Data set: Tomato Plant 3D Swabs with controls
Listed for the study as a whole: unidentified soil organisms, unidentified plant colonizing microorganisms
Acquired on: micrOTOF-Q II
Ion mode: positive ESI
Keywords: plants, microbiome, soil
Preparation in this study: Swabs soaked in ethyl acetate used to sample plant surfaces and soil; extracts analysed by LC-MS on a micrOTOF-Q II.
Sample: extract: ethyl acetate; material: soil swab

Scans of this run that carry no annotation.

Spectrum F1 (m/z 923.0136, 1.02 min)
301.9259 4; 319.9300 9; 321.9285 28; 339.9429 6
340.9353 5; 341.9338 16; 342.9211 10; 411.9424 6
431.9520 6; 433.9367 19; 451.9499 7; 453.9462 21
454.9333 6; 523.9510 4; 543.9547 11; 545.9517 13
563.9644 6; 565.9592 42; 566.9554 10; 655.9678 6
657.9655 13; 675.9837 9; 677.9719 67; 678.9731 17
769.9993 6; 789.9878 100; 790.9847 18; 923.0082 94

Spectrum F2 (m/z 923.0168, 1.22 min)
229.9211 5; 247.9322 4; 299.9297 9; 319.9317 8
320.9188 4; 321.9312 21; 339.9421 14; 341.9289 6
342.9213 6; 431.9367 5; 433.9441 8; 451.9447 9
453.9536 13; 454.9355 8; 523.9468 7; 543.9657 7
545.9575 9; 563.9663 9; 565.9604 40; 566.9536 7
655.9772 4; 657.9642 15; 675.9816 7; 677.9747 55
678.9691 15; 789.9861 79; 790.9861 12; 923.0112 100

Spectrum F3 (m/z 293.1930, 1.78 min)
123.1169 20; 128.1109 4; 145.0502 32; 193.1414 32
202.1092 100; 203.1187 10

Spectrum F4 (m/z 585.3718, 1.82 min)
123.1198 7; 166.1569 8; 202.1082 16; 203.1112 7
229.1230 6; 284.1855 24; 285.1847 8; 302.1944 5
324.2105 12; 385.2660 25; 386.2659 4; 402.2155 24
444.0605 6; 467.3695 4; 488.8043 5; 524.6725 6
585.3722 100

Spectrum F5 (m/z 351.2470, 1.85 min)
123.1185 12; 124.1134 8; 145.0477 11; 193.1409 74
202.1108 100; 203.1145 8; 228.1301 11; 235.1933 9
254.8767 10; 284.1848 21; 285.1872 12; 293.1898 13
299.0915 8; 302.1954 32; 303.1985 9; 317.8762 9
318.8885 8; 324.2167 11; 328.8936 6; 329.7016 11
334.7274 25; 335.2278 10; 345.2315 31; 346.2398 6
349.1765 25

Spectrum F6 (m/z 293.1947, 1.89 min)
123.1166 28; 140.1381 5; 143.0940 37; 144.0667 7
145.0482 39; 146.0474 7; 156.1010 9; 157.1115 6
159.0682 24; 162.0760 14; 169.0967 11; 184.1263 16
193.1408 4; 202.1052 100; 203.1078 13; 216.1216 38
227.1360 17; 228.1287 7; 243.1509 13; 245.1468 24
250.1553 8; 265.1862 5; 284.1855 24; 285.1836 20
291.1993 6

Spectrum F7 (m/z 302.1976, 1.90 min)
123.1189 17; 124.1164 6; 145.0498 34; 159.0667 22
160.0675 10; 176.0938 6; 190.1255 7; 193.1390 18
202.1072 73; 203.1147 6; 216.1223 100; 217.1242 6
227.1425 8; 228.1239 4; 242.1343 5; 246.1361 5
266.1733 6; 284.1895 7

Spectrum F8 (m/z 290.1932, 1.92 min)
115.0445 7; 123.1184 19; 127.0387 4; 143.0941 73
145.0496 47; 146.0551 7; 156.0997 17; 159.0642 19
161.0591 8; 162.0701 10; 169.0959 8; 184.1318 16
193.1346 10; 202.1082 100; 203.1109 15; 216.1220 44
217.1268 4; 227.1416 15; 228.1414 6; 243.1531 12
245.1507 37; 250.1590 9; 253.1496 6; 256.9301 4
284.1826 19; 284.6917 9; 285.1859 8; 286.1778 4

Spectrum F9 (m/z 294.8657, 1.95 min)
123.1169 26; 143.0945 31; 145.0491 63; 156.1003 6
159.0658 23; 160.0675 5; 162.0756 4; 184.0958 5
193.1408 19; 202.1086 100; 203.1134 17; 216.1242 77
217.1306 4; 228.1260 8; 242.1392 5; 245.1515 10
284.1868 15

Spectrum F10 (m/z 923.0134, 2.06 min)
229.9259 7; 247.9343 9; 250.9151 9; 299.9291 12
319.9314 14; 321.9285 28; 339.9373 11; 341.9343 12
411.9376 5; 431.9458 12; 433.9471 17; 451.9489 11
453.9479 17; 454.9352 8; 543.9545 7; 545.9540 14
546.9620 5; 563.9698 7; 565.9631 41; 566.9532 9
655.9609 7; 657.9731 9; 675.9786 8; 677.9768 63
678.9711 17; 789.9893 83; 790.9926 20; 923.0100 100

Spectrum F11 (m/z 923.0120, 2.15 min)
247.9297 7; 250.9110 8; 299.9350 5; 319.9337 9
320.9187 6; 321.9308 33; 339.9434 10; 341.9391 10
342.9221 8; 431.9457 9; 433.9376 12; 451.9523 10
453.9471 16; 454.9314 8; 543.9603 10; 545.9525 14
563.9625 7; 565.9617 39; 566.9555 7; 655.9580 7
657.9702 11; 675.9698 10; 677.9747 62; 678.9705 15
789.9894 94; 790.9924 18; 808.0156 6; 923.0143 100

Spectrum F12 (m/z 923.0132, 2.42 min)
229.9247 9; 250.9109 11; 299.9299 4; 319.9290 11
320.9262 7; 321.9267 18; 339.9387 8; 340.9216 6
341.9312 17; 342.9251 12; 413.9298 6; 433.9403 19
451.9562 13; 453.9490 13; 454.9231 8; 543.9572 11
545.9559 13; 563.9534 9; 565.9584 41; 566.9491 5
657.9671 15; 658.9700 5; 677.9709 69; 678.9745 12
769.9848 5; 789.9866 99; 790.9908 18; 923.0085 100

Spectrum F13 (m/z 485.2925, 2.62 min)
184.1351 38; 202.1177 20; 301.0904 31; 319.2448 38
320.2484 31; 337.2481 63; 338.2591 28; 340.8953 28
393.4076 34; 404.9845 29; 407.0911 28; 412.2772 100
413.2802 76; 414.2801 29; 430.2824 28; 453.2350 25
470.2836 88; 482.2669 31; 483.6601 31

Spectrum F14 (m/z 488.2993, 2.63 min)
261.1122 9; 276.8802 13; 313.1773 10; 334.0682 9
338.2406 9; 353.3053 9; 392.8444 5; 405.8701 8
413.2486 5; 426.2857 7; 428.8568 5; 429.2096 8
438.1434 8; 470.2941 8; 471.3026 12; 488.2938 100

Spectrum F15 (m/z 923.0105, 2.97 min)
229.9214 7; 247.9355 9; 248.9148 6; 250.9113 12
299.9236 9; 319.9339 19; 321.9293 33; 339.9427 7
341.9339 12; 431.9462 8; 433.9457 18; 451.9623 6
453.9495 14; 454.9337 6; 471.9561 5; 543.9576 9
545.9714 12; 546.9549 5; 563.9742 6; 565.9614 34
566.9574 5; 657.9711 8; 675.9688 7; 677.9792 81
678.9698 12; 789.9896 100; 790.9891 11; 923.0139 99

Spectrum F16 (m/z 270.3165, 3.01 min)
158.0560 9; 158.1956 18; 159.0699 43; 160.0731 8
168.0752 9; 172.0722 27; 173.0837 9; 181.0750 11
184.0746 74; 185.0847 60; 186.0926 16; 199.1041 11
201.1217 6; 252.2030 8; 270.3180 100

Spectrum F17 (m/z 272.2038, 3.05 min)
158.1944 1; 159.0692 6; 160.0733 1; 172.0766 3
184.0775 3; 185.0829 3; 186.0903 1; 270.1873 18
270.3173 10; 272.2028 100

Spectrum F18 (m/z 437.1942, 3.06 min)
143.0890 16; 202.1166 7; 244.8414 8; 270.9579 10
284.1898 8; 302.2001 5; 311.1998 5; 416.1827 8
431.4839 9; 437.1974 100

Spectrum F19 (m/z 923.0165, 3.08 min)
209.9543 5; 250.9140 7; 319.9238 8; 321.9316 16
339.9453 6; 341.9385 7; 342.9255 7; 411.9351 8
431.9581 5; 433.9456 8; 451.9534 12; 453.9456 18
454.9428 7; 543.9587 5; 545.9559 14; 546.9574 6
563.9587 7; 565.9662 26; 566.9409 12; 655.9618 5
657.9736 15; 675.9692 9; 677.9773 55; 678.9722 12
769.9962 6; 789.9895 76; 790.9893 14; 923.0112 100

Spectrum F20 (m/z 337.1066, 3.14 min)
251.0646 7; 335.1511 12; 337.1069 100

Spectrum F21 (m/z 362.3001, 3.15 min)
123.1146 18; 281.1460 5; 283.2634 76; 284.1769 6
284.2662 10; 300.2907 7; 301.1765 11; 302.1960 34
311.2873 5; 317.1429 24; 318.1486 5; 319.1340 5
335.1486 37; 336.1549 8; 340.3197 100; 341.3224 17
353.1635 30

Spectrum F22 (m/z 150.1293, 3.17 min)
120.0775 4; 122.0977 3; 134.0990 6; 135.1046 63
136.1093 10; 150.1292 100

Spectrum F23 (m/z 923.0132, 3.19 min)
229.9276 6; 247.9287 10; 319.9401 9; 321.9257 35
330.9572 7; 339.9328 9; 341.9433 12; 391.9399 7
411.9411 7; 431.9423 10; 433.9374 15; 451.9485 8
453.9554 21; 454.9376 11; 523.9514 10; 543.9518 14
545.9514 20; 563.9627 14; 565.9623 43; 566.9532 10
657.9595 12; 677.9748 81; 678.9707 13; 769.9778 8
789.9896 99; 790.9966 30; 807.9957 11; 923.0146 100

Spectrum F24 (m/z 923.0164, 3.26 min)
238.9549 5; 247.9304 6; 248.9230 5; 250.9133 9
299.9273 9; 319.9503 7; 321.9297 18; 339.9433 9
341.9394 10; 431.9445 8; 432.9263 6; 433.9444 12
451.9604 6; 453.9495 15; 454.9532 5; 543.9585 5
545.9554 10; 564.9789 5; 565.9588 26; 566.9499 9
635.9602 5; 657.9706 12; 658.9662 5; 677.9755 72
678.9659 14; 789.9865 86; 791.0047 16; 923.0093 100

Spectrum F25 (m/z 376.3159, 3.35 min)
123.1181 14; 143.0970 5; 190.1348 5; 203.1118 5
234.1755 6; 243.1792 4; 302.1949 22; 303.2007 5
311.2952 76; 312.2981 25; 313.3187 4; 322.0027 4
326.2738 7; 326.7691 6; 328.3339 5; 368.3516 100
369.3506 35; 370.3544 5

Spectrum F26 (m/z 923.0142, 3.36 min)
236.9569 8; 319.9290 18; 320.9207 9; 321.9383 27
339.9409 11; 341.9290 12; 342.9187 12; 348.9701 8
431.9525 9; 433.9445 21; 434.9493 7; 451.9437 8
453.9513 11; 454.9356 10; 523.9476 13; 545.9548 24
563.9637 9; 565.9630 48; 566.9601 7; 635.9736 9
657.9716 17; 675.9825 11; 677.9804 70; 678.9774 19
789.9897 77; 790.9927 19; 807.9870 7; 923.0143 100

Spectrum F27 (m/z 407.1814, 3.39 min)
220.9859 7; 293.1425 5; 305.6989 7; 341.2340 4
350.9616 6; 389.1969 6; 405.2608 100

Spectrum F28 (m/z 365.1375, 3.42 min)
177.0222 6; 243.1041 14; 327.1808 5; 335.3756 6
343.9044 5; 348.1561 3; 353.1740 4; 362.2361 5
363.2484 8; 365.1341 100

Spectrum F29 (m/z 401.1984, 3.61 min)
212.9671 7; 248.9759 6; 266.9803 5; 285.0023 15
311.2951 23; 386.9715 5; 399.3209 16; 401.1972 100

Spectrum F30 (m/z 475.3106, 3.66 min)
473.3438 100; 475.3120 25
